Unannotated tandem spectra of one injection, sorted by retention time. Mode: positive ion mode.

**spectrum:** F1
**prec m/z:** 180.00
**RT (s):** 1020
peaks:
[108.086,1000]
//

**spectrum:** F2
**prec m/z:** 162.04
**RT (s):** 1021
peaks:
[57.935,56] [70.063,317] [72.043,147] [73.027,1000] [116.072,601] [131.067,28]
[131.079,56] [146.096,236]
//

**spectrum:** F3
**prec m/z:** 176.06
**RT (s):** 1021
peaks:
[93.899,1000] [160.115,261]
//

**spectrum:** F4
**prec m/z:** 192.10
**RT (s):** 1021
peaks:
[105.952,940] [119.953,1000]
//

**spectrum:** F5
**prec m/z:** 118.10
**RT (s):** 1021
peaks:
[55.934,162] [58.065,1000] [58.943,40] [59.073,188] [59.929,128] [61.929,61]
[71.931,61] [72.937,67] [76.934,131] [89.936,37]
//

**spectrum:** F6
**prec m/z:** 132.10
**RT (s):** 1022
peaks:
[55.933,91] [61.928,105] [62.930,1000] [72.930,41] [72.937,124] [90.906,92]
[102.957,61] [103.956,598]
//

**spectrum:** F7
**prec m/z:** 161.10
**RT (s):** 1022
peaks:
[74.937,111] [90.045,81] [91.055,244] [115.055,137] [131.084,98] [133.078,147]
[145.078,231] [146.089,206] [161.102,1000]
//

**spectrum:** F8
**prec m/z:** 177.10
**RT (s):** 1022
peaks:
[57.938,102] [59.048,206] [59.932,311] [72.938,76] [91.051,85] [94.900,986]
[121.027,393] [131.085,153] [135.924,1000] [149.020,723]
//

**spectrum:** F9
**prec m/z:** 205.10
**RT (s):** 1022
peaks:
[123.082,1000] [149.019,611]
//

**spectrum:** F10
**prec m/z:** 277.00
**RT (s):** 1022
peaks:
[135.922,1000] [158.988,360] [217.863,633] [235.168,658] [261.080,693]
//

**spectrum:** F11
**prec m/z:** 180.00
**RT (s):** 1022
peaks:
[97.897,982] [101.609,1000]
//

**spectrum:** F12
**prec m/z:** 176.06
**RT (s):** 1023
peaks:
[92.901,1000] [134.929,753] [158.043,326]
//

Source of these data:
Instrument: ABI Sciex 5600 TripleTOF
Study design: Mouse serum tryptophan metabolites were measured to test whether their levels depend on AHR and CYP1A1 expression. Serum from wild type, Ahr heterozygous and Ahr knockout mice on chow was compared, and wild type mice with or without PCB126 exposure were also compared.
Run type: standard
Sample: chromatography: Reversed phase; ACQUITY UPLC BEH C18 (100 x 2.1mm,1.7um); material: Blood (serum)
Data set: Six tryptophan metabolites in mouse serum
